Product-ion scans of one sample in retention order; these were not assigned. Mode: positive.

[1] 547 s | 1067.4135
       m/z  Abund [%]
   555.371         27
   554.377         32
   553.373        100
   552.409         12
   551.407         10
   538.397         14
   537.395         20
   313.180         33
   216.927          7
   147.091          7

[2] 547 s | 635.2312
       m/z  Abund [%]
   633.427        100
   604.331         27
   565.151         35
   524.333         47
   523.324         62
   521.321         45
   311.294         26
   227.973         32
   158.964         54
   122.103         30

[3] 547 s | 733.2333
       m/z  Abund [%]
   731.533         51
   673.475         69
   621.355         44
   509.226         46
   506.285         41
   469.913         43
   279.088        100
   235.103         55
   211.103         51
   207.102         43

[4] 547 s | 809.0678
       m/z  Abund [%]
   807.551         13
   538.396         12
   537.392         43
   315.186         10
   226.952        100
   226.924         10
   183.073         12
   172.173         11
   159.026         11
   158.965         58

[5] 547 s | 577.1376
       m/z  Abund [%]
   412.143         22
   409.144         29
   242.961         42
   240.959        100
   205.935         22
   188.947         21
   186.954         23
   174.119         22
   170.935         33
   168.936         36

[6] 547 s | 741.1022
       m/z  Abund [%]
   739.527         10
   737.511         17
   726.965         11
   537.390         16
   401.936         11
   265.989         11
   226.950         25
   218.206         11
   184.098          9
   158.964        100

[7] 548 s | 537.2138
       m/z  Abund [%]
   370.212         61
   369.207        100
   144.021         34

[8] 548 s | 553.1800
       m/z  Abund [%]
   551.631        100
   551.365         39
   550.628         72
   550.565         40
   527.952         34
   312.306         35
   298.347         45
   245.895         39
   225.112         33
   175.010         35

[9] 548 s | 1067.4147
       m/z  Abund [%]
   556.375          8
   555.372         23
   554.374         51
   553.370        100
   552.417         12
   551.408          7
   538.394         10
   537.392         15
   313.182         18
   226.951          8

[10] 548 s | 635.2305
       m/z  Abund [%]
   633.433         79
   537.385         56
   523.323        100
   521.333         41
   299.931         44
   283.261         45
   226.951         84
   158.965         60
   124.082         40
   122.094         58

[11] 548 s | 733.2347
       m/z  Abund [%]
   731.518         39
   730.513         64
   622.391         51
   622.355         46
   621.364         77
   619.410         57
   279.087         55
   261.075         71
   235.094        100
   207.099         55

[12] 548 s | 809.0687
       m/z  Abund [%]
   539.391         15
   538.396         44
   537.396         55
   293.138         11
   277.113         12
   265.958         14
   242.158         11
   227.964         11
   226.952        100
   158.966         29

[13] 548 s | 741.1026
       m/z  Abund [%]
   738.497         32
   704.427         27
   673.482         28
   577.740         28
   537.394         31
   235.068         25
   226.976         25
   226.951        100
   159.976         29
   158.965         99

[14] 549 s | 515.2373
       m/z  Abund [%]
   161.028         11
   145.011          9
   144.020         14
   143.017        100
   139.927          4
   133.032         13
   119.017          4
   116.020          5
   115.023         15
   105.001         14

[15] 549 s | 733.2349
       m/z  Abund [%]
   730.516         42
   673.463         68
   621.356         48
   562.348         49
   393.144         43
   297.101         44
   279.082         68
   235.092        100
   207.101         51
   133.102         53

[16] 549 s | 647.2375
       m/z  Abund [%]
   441.289         69
   403.242         27
   385.229         31
   348.178         30
   347.176         51
   330.178         29
   291.112        100
   235.051         28
   153.003         28
   147.121         63

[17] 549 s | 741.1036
       m/z  Abund [%]
   738.471         20
   737.491         21
   537.393         23
   335.279         23
   227.958         25
   226.948         34
   163.078         24
   161.022         19
   158.963        100
   133.066         19

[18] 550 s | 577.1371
       m/z  Abund [%]
   411.150         20
   409.147         27
   312.323         16
   242.956         71
   240.960        100
   219.094         22
   196.941         17
   188.941         18
   168.941         25
   150.929         16

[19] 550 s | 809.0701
       m/z  Abund [%]
   539.393         22
   538.447         18
   538.394         45
   537.396         64
   311.335         22
   292.187         18
   265.968         20
   228.956         18
   226.952        100
   158.963         57

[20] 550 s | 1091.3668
       m/z  Abund [%]
   581.335          6
   580.341         16
   579.332         47
   578.336         39
   577.334        100
   411.145         19
   410.147         11
   409.150         28
   242.958         10
   240.961         24

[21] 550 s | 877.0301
       m/z  Abund [%]
   874.684         16
   874.113         13
   537.382         17
   420.895         13
   255.228         13
   227.955         24
   226.951        100
   226.787         13
   158.964         56
   128.142         11

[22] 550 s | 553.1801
       m/z  Abund [%]
   551.628         89
   550.627         86
   528.568         55
   516.290         57
   392.424         41
   313.185        100
   298.354         47
   213.940         57
   181.048         42
   158.961         50

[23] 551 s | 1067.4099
       m/z  Abund [%]
   556.369          7
   555.366         12
   554.371         40
   553.369        100
   552.422          3
   551.410          5
   538.402          3
   537.393         13
   313.183         11
   238.129          3

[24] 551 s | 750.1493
       m/z  Abund [%]
   712.383         22
   711.378         33
   710.382         50
   709.380        100
   695.352          8
   694.353          8
   693.345         10
   653.323          5
   521.230          5
   505.176          5

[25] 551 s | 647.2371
       m/z  Abund [%]
   441.288         75
   348.197         36
   347.173        100
   292.118         61
   291.115         79
   236.053         39
   235.053         65
   148.122         38
   147.117         80
   121.011         37

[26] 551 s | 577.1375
       m/z  Abund [%]
   575.382         33
   409.142         59
   313.953         23
   242.956         56
   242.176         26
   241.962         39
   240.957        100
   186.949         65
   170.942         44
   168.936         32

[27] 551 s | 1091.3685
       m/z  Abund [%]
   581.325         11
   580.335         24
   579.333         44
   578.335         51
   577.333        100
   411.143         17
   410.152          8
   409.143         19
   242.956         11
   240.959         29

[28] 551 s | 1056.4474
       m/z  Abund [%]
   541.397          3
   540.397          8
   539.396         36
   538.398         82
   537.395        100

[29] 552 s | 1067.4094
       m/z  Abund [%]
   556.363          7
   555.364         17
   554.370         40
   553.367        100
   551.875          3
   551.413          5
   538.403          3
   537.393          6
   314.177          5
   313.182          9

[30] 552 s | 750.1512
       m/z  Abund [%]
   712.375         17
   711.379         45
   710.379         32
   709.377        100
   696.347          7
   695.336          5
   694.347          7
   693.344         21
   653.324          6
   387.201          8

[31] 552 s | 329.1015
       m/z  Abund [%]
   182.946         66
   181.943         48
   180.945         74
   167.043         70
   164.934         48
   162.936        100
   148.933         49
   144.938         47
   134.939         51
   116.929         57

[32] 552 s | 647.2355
       m/z  Abund [%]
   441.288         92
   385.217         49
   348.184         62
   347.178         88
   291.111         73
   289.100         55
   261.090         51
   217.118         43
   161.128         50
   147.118        100

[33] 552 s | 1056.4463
       m/z  Abund [%]
   541.398          2
   540.395          9
   539.395         35
   538.397         90
   537.394        100

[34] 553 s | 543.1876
       m/z  Abund [%]
   541.398         51
   540.404        100
   340.959         64
   233.008         53
   220.978         81
   218.990         69
   218.978         75
   216.986         81
   202.972         59
   162.934         81

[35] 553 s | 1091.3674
       m/z  Abund [%]
   580.335         17
   579.329         60
   578.336         32
   577.332        100
   503.129          5
   411.145         25
   410.155         11
   409.144         24
   240.958         20
   226.949          9

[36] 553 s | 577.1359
       m/z  Abund [%]
   411.142         57
   409.147         49
   242.955         72
   241.957         36
   240.960        100
   194.952         26
   186.944         62
   185.946         24
   169.934         22
   168.932         23

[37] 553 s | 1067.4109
       m/z  Abund [%]
   557.797          2
   556.363          5
   555.370         13
   554.373         41
   553.369        100
   551.402          4
   538.391          3
   537.391         10
   313.180         14
   226.953          2

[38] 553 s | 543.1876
       m/z  Abund [%]
   540.391         49
   329.102         66
   247.001         44
   231.001         55
   218.990         49
   216.984         82
   208.978         41
   180.946         59
   162.935        100
   134.941         48

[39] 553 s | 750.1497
       m/z  Abund [%]
   712.386         25
   711.378         37
   710.383         38
   709.379        100
   696.351          6
   695.352         10
   694.344          7
   693.347         23
   655.331          6
   654.313          6

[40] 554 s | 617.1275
       m/z  Abund [%]
   578.334         33
   577.333         48
   409.141         35
   329.102         23
   242.955         31
   240.957        100
   220.982         21
   219.000         27
   168.934         32
   162.934         27

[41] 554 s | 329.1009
       m/z  Abund [%]
   247.018         35
   234.954         40
   202.964         37
   182.944         33
   180.946        100
   164.931         72
   162.935         97
   144.940         69
   136.937         74
   134.941         65

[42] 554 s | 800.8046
       m/z  Abund [%]
   751.346         41
   749.364         49
   679.342         44
   545.363         32
   544.874         35
   544.367         55
   543.875         63
   543.367        100
   329.107         51
   220.993         40

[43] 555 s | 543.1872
       m/z  Abund [%]
   541.392         46
   540.402         80
   329.107         67
   220.988         74
   218.999         53
   216.984         40
   182.938         56
   180.946         59
   162.934        100
   160.932         38

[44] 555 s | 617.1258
       m/z  Abund [%]
   577.335         77
   411.141         21
   409.144         23
   329.107         44
   242.956         31
   240.956        100
   230.999         39
   222.964         23
   222.953         22
   186.968         31

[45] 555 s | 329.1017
       m/z  Abund [%]
   236.982         30
   222.986         25
   190.962         26
   182.942         65
   180.946        100
   164.931         75
   162.936         88
   144.940         49
   134.938         32
   116.931         32

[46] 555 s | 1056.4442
       m/z  Abund [%]
   540.396          8
   539.396         36
   538.397         84
   537.393        100

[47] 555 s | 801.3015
       m/z  Abund [%]
   749.350         37
   545.877         32
   544.366         39
   543.371        100
   459.275         59
   403.145         58
   329.104         56
   236.954         31
   234.957         38
   162.938         53

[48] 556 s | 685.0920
       m/z  Abund [%]
   683.440         25
   660.343         25
   648.840         22
   540.388         27
   538.402         53
   537.389        100
   280.905         21
   217.259         26
   173.079         75
   129.984         22

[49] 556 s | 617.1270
       m/z  Abund [%]
   579.346         22
   577.329         29
   409.146         47
   403.138         22
   347.138         22
   242.960         30
   240.958        100
   218.999         52
   216.984         26
   162.940         21

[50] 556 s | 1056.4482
       m/z  Abund [%]
   541.396          3
   540.395          9
   539.396         37
   538.396         80
   537.394        100

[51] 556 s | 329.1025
       m/z  Abund [%]
   329.102         43
   259.029         42
   220.982         64
   180.949         73
   165.926         35
   164.929         61
   162.936         87
   144.937         72
   134.940        100
   102.916         43

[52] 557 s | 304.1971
       m/z  Abund [%]
   267.786         35
   242.123         34
   231.977         34
   221.087         33
   212.246         34
   197.067         43
   180.949        100
   160.922         35
   141.923         33
   126.970         33

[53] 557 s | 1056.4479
       m/z  Abund [%]
   540.394         12
   539.396         43
   538.397         79
   537.394        100

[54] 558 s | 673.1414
       m/z  Abund [%]
   639.859         21
   539.066         24
   538.377         27
   537.393        100
   401.744         22
   329.107         18
   263.055         24
   261.042         21
   190.977         19
   156.083         18

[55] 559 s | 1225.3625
       m/z  Abund [%]
   709.381         39
   580.330         29
   579.332         97
   578.333         34
   577.331        100
   537.395         30
   409.145         36
   380.817         16
   229.137         16
   143.031         17

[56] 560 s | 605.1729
       m/z  Abund [%]
   557.656         13
   557.318         16
   538.390         23
   538.326         13
   537.394        100
   448.186         13
   268.933         16
   200.000         13
   107.084         13
    96.926         15

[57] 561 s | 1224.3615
       m/z  Abund [%]
   737.372         38
   664.790         31
   642.836         37
   580.331         35
   579.343        100
   578.340         77
   577.330         53
   538.392         87
   402.925         37
   242.960         43

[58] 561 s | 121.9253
       m/z  Abund [%]
   107.199         27
   107.077         63
   106.064        100

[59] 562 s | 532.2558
       m/z  Abund [%]
   529.423         40
   401.830         50
   385.178        100
   234.989         66
   227.957         43
   218.922         39
   217.878         38
   216.991         52
   118.979         50
   117.012         38

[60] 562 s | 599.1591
       m/z  Abund [%]
   557.646         64
   538.399         37
   403.194        100
   387.154         36
   385.172         39
   367.187         54
   285.022         46
   234.992         85
   217.981         45
   162.972         48

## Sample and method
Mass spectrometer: maXis
Method: Bruker maXis qTOF, C18, positive ESI, data-dependent MS/MS
Material: 2-(2-Methoxy-phenyl)-5-oxo-tetrahydro-furan-3-carboyl-lupinine
Extract: methanol
Run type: standard
Project: Pretwick Phytochemical Library (NIH)
